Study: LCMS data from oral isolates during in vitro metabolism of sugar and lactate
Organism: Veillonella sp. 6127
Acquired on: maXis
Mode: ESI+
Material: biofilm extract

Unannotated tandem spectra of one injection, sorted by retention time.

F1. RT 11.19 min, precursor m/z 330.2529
strong (>30%): 292.193 311.715 317.183 328.234
medium (5-30%): 107.083 117.065 119.085 123.112 125.026 138.137 163.112 171.118 173.133 207.067 230.088 252.166 263.866 268.268 271.216 285.213 286.307 287.318 299.088 299.194 301.197 307.213 309.219 319.180

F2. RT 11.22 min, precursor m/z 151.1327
strong (>30%): 134.096 135.104
medium (5-30%): 120.080 136.107 151.132

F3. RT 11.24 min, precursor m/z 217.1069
strong (>30%): 217.105
medium (5-30%): 100.992 109.098 128.948 129.953 137.000 141.067 143.085 145.104 147.043 150.019 154.080 161.150 169.106 170.101 173.106 174.014 176.994 193.195 194.980 195.114 206.080 211.203 212.210 213.075 213.096 214.977

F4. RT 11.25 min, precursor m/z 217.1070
strong (>30%): 217.105
medium (5-30%): 105.070 109.103 137.133 142.018 145.099 158.965 159.113 161.101 189.111 204.116 207.067
weak (<5%): 164.041

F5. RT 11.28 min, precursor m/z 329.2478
strong (>30%): 329.244
medium (5-30%): 109.101 129.025 134.997 135.979 150.026 165.999 171.172 179.094 200.057 235.940 248.941 254.203 263.905 268.702 269.952 271.246 273.255 286.279 290.996 296.217 303.182 304.176 313.140 317.174 325.207 327.180 327.232

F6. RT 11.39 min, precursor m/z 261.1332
strong (>30%): 261.132
medium (5-30%): 121.065 125.984 130.046 157.985 173.126 177.996 185.010 198.052 203.139 212.875 222.185 227.923 229.075 232.908 243.212 259.090 259.212 259.244 259.278

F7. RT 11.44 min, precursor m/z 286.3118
strong (>30%): 286.309
medium (5-30%): 93.020 97.000 107.085 119.086 119.958 133.101 134.999 143.085 145.099 145.121 161.095 169.101 173.097 175.113 201.128 201.221 213.160 242.161 245.103 246.132 254.050 261.235 269.225 269.269 271.237 284.210 284.340

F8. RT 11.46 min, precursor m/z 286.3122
strong (>30%): 286.310
medium (5-30%): 95.087 105.069 131.083 133.105 135.083 135.127 147.023 149.104 149.140 163.112 175.154 186.094 189.131 191.977 196.886 210.140 213.171 220.935 231.165 243.176 244.175 247.226 254.142 269.229 270.237 282.093 284.203

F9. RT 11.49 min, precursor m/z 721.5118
strong (>30%): 721.506
medium (5-30%): 125.095 184.071 198.113 237.142 243.948 282.116 308.984 327.781 364.278 365.143 366.153 368.224 378.336 450.310 485.654 494.085 505.363 584.896 595.864 602.621 611.752 612.027 649.373 657.370 659.362 676.924 719.432

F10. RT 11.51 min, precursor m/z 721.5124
strong (>30%): 721.503
medium (5-30%): 138.127 184.071 216.936 229.217 272.144 281.916 331.866 349.176 362.999 367.110 372.886 376.318 377.315 462.247 463.184 471.838 482.773 495.750 518.941 613.762 632.160 645.040 645.879 658.897 677.960 718.479 719.456

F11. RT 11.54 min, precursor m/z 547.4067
strong (>30%): 293.178 311.191 329.203
medium (5-30%): 145.138 168.008 238.127 251.999 255.028 291.200 294.175 298.365 299.208 312.182 313.221 329.329 349.176 376.979 377.188 377.988 380.880 412.287 419.829 461.212 478.322 502.084 526.180 545.402 547.405

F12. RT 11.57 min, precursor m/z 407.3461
strong (>30%): 407.342
medium (5-30%): 107.964 134.999 143.088 143.946 153.066 174.905 182.081 230.197 258.197 270.970 277.900 283.907 300.911 309.148 313.224 318.917 322.839 326.155 327.223 335.220 342.975 350.140 367.884 394.236 405.205 405.261 405.361

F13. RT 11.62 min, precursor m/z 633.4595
strong (>30%): 353.276 633.451
medium (5-30%): 188.925 239.234 293.132 304.265 327.245 328.221 331.253 339.871 351.098 354.267 354.919 357.184 359.221 376.813 410.188 412.169 440.946 479.224 487.964 544.975 549.411 569.439 572.426 589.372 599.391 600.371

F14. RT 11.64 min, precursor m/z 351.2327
strong (>30%): 351.230
medium (5-30%): 262.249 309.219
weak (<5%): 95.019 154.938 161.057 161.133 169.098 170.003 174.138 176.094 184.075 184.097 187.111 203.179 204.893 212.158 215.052 232.173 275.090 291.163 314.233 322.263 326.680 331.177 335.292 349.150 349.210

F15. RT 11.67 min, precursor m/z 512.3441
strong (>30%): 367.194
medium (5-30%): 117.068 121.105 133.101 139.015 147.117 158.962 159.116 163.112 173.134 175.149 177.167 185.131 207.067 207.133 237.191 247.170 259.173 280.151 329.217 329.246 368.199 369.208 371.184 373.205 385.208 488.496 510.555

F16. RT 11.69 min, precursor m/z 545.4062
strong (>30%): 545.402
medium (5-30%): 154.958 165.164 166.063 215.017 343.185 374.206 379.220 385.161 414.310 478.214
weak (<5%): 184.069 185.007 259.129 265.086 329.196 341.245 453.178 461.186 465.268 474.019 487.296 488.122 517.098 540.473 540.621 543.350

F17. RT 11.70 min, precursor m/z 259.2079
strong (>30%): 259.206
medium (5-30%): 91.057 130.999 133.103 139.074 145.013 168.997 170.078 179.036 182.971 183.109 207.130 221.145 221.213 228.103 229.111 257.250

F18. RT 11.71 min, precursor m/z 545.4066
strong (>30%): 545.403
medium (5-30%): 123.117 196.169 225.167 252.976 259.234 273.877 274.204 289.058 293.184 340.885 368.201 376.832 379.177 379.239 413.265 515.782 542.321 543.155
weak (<5%): 262.162 276.191 333.892 335.891 380.756 508.096 525.810 528.460 541.718

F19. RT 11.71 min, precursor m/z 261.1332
strong (>30%): 259.202 261.130
medium (5-30%): 108.993 121.065 130.999 136.986 158.900 179.147 201.026 202.049 203.148 207.142 219.093 221.080 222.182 223.085 233.887 234.932 255.919 259.097 259.279

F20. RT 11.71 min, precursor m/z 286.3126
strong (>30%): 147.081 175.148 226.163 232.082 266.134 269.227 286.309
medium (5-30%): 96.097 97.104 129.075 130.071 134.071 135.080 139.114 143.089 147.111 157.096 159.079 168.090 187.119 197.136 203.142 213.113 215.140 241.187 243.235 244.236 269.894

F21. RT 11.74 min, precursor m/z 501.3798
strong (>30%): 501.377
medium (5-30%): 189.081 354.871 357.180 358.132 397.324 398.078 411.362 415.806 417.151 459.252 463.279 477.975 478.144 484.322 484.799 498.374
weak (<5%): 229.995 350.837 369.359 389.767 443.256 457.237 462.923 467.318 474.930 498.336 499.341

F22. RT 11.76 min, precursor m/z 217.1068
strong (>30%): 217.104
medium (5-30%): 135.002 137.058 143.094 145.104 172.853 176.951 187.119 205.061 207.055 214.140

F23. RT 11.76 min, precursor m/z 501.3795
strong (>30%): 501.375
medium (5-30%): 178.070 184.085 234.904 243.839 254.911 254.968 282.106 291.866 301.889 308.918 309.222 327.223 335.228 365.921 416.987 428.049 457.267 461.819 498.289 499.279
weak (<5%): 281.989 307.168 323.193 364.286 458.093 464.290 475.420

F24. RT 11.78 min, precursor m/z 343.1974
strong (>30%): 343.194
medium (5-30%): 181.102 287.239 305.247
weak (<5%): 105.001 107.971 119.085 128.987 131.084 135.013 146.999 148.994 157.100 161.092 163.150 165.022 165.121 189.095 197.043 199.060 221.153 229.065 263.094 263.129 295.122 308.162 341.263 341.296

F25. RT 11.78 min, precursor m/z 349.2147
strong (>30%): 309.218 349.212
medium (5-30%): 288.239 310.221 327.228 328.225
weak (<5%): 93.070 124.997 145.102 161.129 179.033 183.130 206.194 218.069 219.054 229.923 236.126 241.072 243.942 255.095 258.946 262.252 274.104 300.987 308.190 345.201 346.204 347.278

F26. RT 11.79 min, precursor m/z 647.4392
strong (>30%): 343.193 361.206
medium (5-30%): 327.219 344.198 345.197 362.204

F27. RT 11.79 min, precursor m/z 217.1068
strong (>30%): 217.104
medium (5-30%): 109.103 117.072 134.048 149.062 159.088 165.200 171.115 183.106 186.056 199.070 212.071
weak (<5%): 191.943 199.044

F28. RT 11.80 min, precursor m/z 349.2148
strong (>30%): 349.211
medium (5-30%): 309.217 343.186
weak (<5%): 146.108 173.091 184.072 197.045 200.180 203.088 205.064 214.172 217.012 217.126 238.044 252.252 262.255 288.094 306.289 310.118 310.232 316.767 327.234 328.235 329.300 336.249 339.226 341.212 347.285

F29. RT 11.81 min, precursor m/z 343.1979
strong (>30%): 97.970 133.101 135.124 143.019 152.009 161.094 175.087 193.049 245.084 253.144 263.200 287.186 287.233 305.241 306.252 324.227 341.263
medium (5-30%): 91.055 105.000 129.068 149.133 163.076 190.109 197.052 203.094 229.117 249.079 339.163

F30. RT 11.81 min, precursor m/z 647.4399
strong (>30%): 343.194 361.203
medium (5-30%): 344.197 644.015
weak (<5%): 345.192 362.208

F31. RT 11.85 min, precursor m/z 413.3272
strong (>30%): 413.321
medium (5-30%): 125.041 135.004 165.039 181.001 184.071 227.185 253.141 268.193 280.184 293.214 300.200 317.201 319.209 327.230 333.234 335.215 352.210 352.251 354.226 359.738 362.446 375.300 385.258 385.356 395.331 411.172 411.204

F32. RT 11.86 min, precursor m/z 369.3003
strong (>30%): 299.190 309.217 369.298
medium (5-30%): 109.103 135.115 148.119 196.922 205.076 209.166 243.208 281.181 315.200 317.198 318.199 319.202 321.125 326.224 327.222 329.235 330.245 331.278 338.713 351.161 351.963 355.212 357.688 367.146 367.332

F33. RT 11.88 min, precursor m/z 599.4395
strong (>30%): 319.195 337.205 338.208
medium (5-30%): 320.196 339.209 355.214 356.218 599.434

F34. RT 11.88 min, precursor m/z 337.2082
strong (>30%): 150.129 225.149 319.193 319.296 337.207
medium (5-30%): 132.996 140.992 142.120 154.966 155.986 156.139 156.977 158.967 165.020 167.008 174.992 176.983 179.001 200.065 205.056 215.993 225.051 227.035 267.069 279.092 283.103 310.227 320.315

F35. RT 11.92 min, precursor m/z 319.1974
strong (>30%): 97.065 140.149 147.116 151.122 153.125 160.986 165.128 167.037 167.147 170.972 175.150 179.150 179.177 187.994 193.157 211.174 213.113 221.226 231.086 240.084 245.229 255.146 263.197 263.238 281.067 286.263 317.171 317.199

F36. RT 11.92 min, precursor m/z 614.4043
strong (>30%): 334.157
medium (5-30%): 131.987 165.966 184.023 185.129 226.064 233.035 246.035 275.075 276.073 278.096 295.100 308.148 325.210 328.217 332.161 335.162 336.172 337.166 337.227 339.681 353.172 375.308 413.975 420.192 612.405 612.896 614.401

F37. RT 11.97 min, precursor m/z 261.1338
strong (>30%): 261.130
medium (5-30%): 107.964 109.105 135.113 162.102 178.988 188.070 193.228 203.145 204.088 219.105 219.128 225.146 245.218 259.164
weak (<5%): 210.916 222.179

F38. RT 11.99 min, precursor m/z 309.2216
strong (>30%): 149.062 179.139 196.104 200.857 208.145 213.162 215.178 242.892 248.203 249.029 265.005 267.076 269.178 281.101 281.124 293.142 293.234 307.175

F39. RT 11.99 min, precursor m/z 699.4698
strong (>30%): 369.210 370.212
medium (5-30%): 184.073 353.237 371.212 387.216 699.472
weak (<5%): 375.226

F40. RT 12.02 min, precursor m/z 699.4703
strong (>30%): 369.209
medium (5-30%): 184.074 353.237 370.211 387.221 414.273 696.461
weak (<5%): 401.169 410.248

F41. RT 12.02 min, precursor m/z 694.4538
strong (>30%): 694.447
medium (5-30%): 141.071 223.010 248.051 312.309 331.210 352.897 354.855 363.720 364.282 369.195 375.225 384.169 401.182 410.132 482.339 528.364 528.867 618.356 618.390 692.456 692.489
weak (<5%): 144.982 219.122 334.154 391.344 610.109 692.395

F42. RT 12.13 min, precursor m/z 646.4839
strong (>30%): 644.007
medium (5-30%): 135.958 155.008 170.998 175.954 180.148 199.143 240.232 271.196 271.222 277.927 309.278 313.207 320.882 322.208 325.270 326.274 350.244 367.323 376.262 377.253 398.849 448.291 507.461 562.149 606.398 643.546 644.494

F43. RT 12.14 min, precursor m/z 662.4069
strong (>30%): 628.407 628.912
medium (5-30%): 146.110 149.096 184.069 212.950 251.090 253.844 265.161 296.207 303.159 325.210 334.292 338.182 393.908 408.043 422.868 442.916 600.093 601.298 629.412 629.898 630.430 636.862 639.401 659.418 659.990 660.088

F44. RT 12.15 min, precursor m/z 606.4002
strong (>30%): 606.395
medium (5-30%): 155.097 230.149 320.754 323.202 341.208 429.780 603.496 604.414
weak (<5%): 165.106 220.929 221.136 294.159 307.150 309.191 309.215 318.271 326.220 337.205 358.332 361.870 426.876 434.828 540.825 547.356 563.897 591.006 604.376

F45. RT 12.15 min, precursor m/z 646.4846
strong (>30%): 271.228 644.011
medium (5-30%): 123.117 135.117 136.128 218.925 270.964 272.223 281.191 288.933 293.166 325.275 326.278 360.312 376.257 378.232 448.283 506.477 569.359 604.802 606.124 606.398 617.090 626.409 642.258 643.456 643.822 644.519

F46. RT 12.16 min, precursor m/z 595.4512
strong (>30%): 309.218 327.235
medium (5-30%): 135.006 190.919 234.145 300.231 303.173 310.222 311.230 322.760 328.230 329.245 334.176 344.758 345.046 367.766 369.835 390.223 417.366 435.326 439.751 457.101 483.298 577.379 584.074 593.612
weak (<5%): 410.950 525.299

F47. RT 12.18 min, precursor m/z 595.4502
strong (>30%): 309.217
medium (5-30%): 133.091 185.107 188.106 211.122 222.040 232.122 254.145 259.167 261.132 270.974 273.110 276.158 278.950 308.949 310.223 311.235 327.230 328.232 329.250 344.746 357.349 399.270 438.280 483.280 483.766 593.362 593.471

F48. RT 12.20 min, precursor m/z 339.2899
strong (>30%): 339.286
medium (5-30%): 134.999 135.117 151.137 193.087 210.186 271.987 306.321 322.138 325.225 337.101 337.235
weak (<5%): 150.126 203.020 281.218 294.955 321.239

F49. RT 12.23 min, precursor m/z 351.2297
strong (>30%): 351.231
medium (5-30%): 135.004 148.126 155.000 176.068 180.867 181.078 211.119 226.948 236.931 269.220 272.062 276.995 283.137 303.232 306.666 307.262 311.232 325.207 327.223 327.249 328.232 329.235 330.240 345.197 346.230 349.187 349.274

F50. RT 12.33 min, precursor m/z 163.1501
strong (>30%): 120.079 134.095 135.105 145.070 146.084 149.120
medium (5-30%): 107.071 135.145 136.100 148.092 148.111 149.087 161.107

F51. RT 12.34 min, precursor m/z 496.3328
strong (>30%): 496.329
medium (5-30%): 162.056 177.117 243.942 282.133 287.196 330.779 357.334 362.935 373.229 374.214 380.251 410.878 424.126 435.343 467.878 475.311 494.298 494.355 494.566
weak (<5%): 184.069 225.262 325.724 392.259 409.306 417.756 460.298 477.301
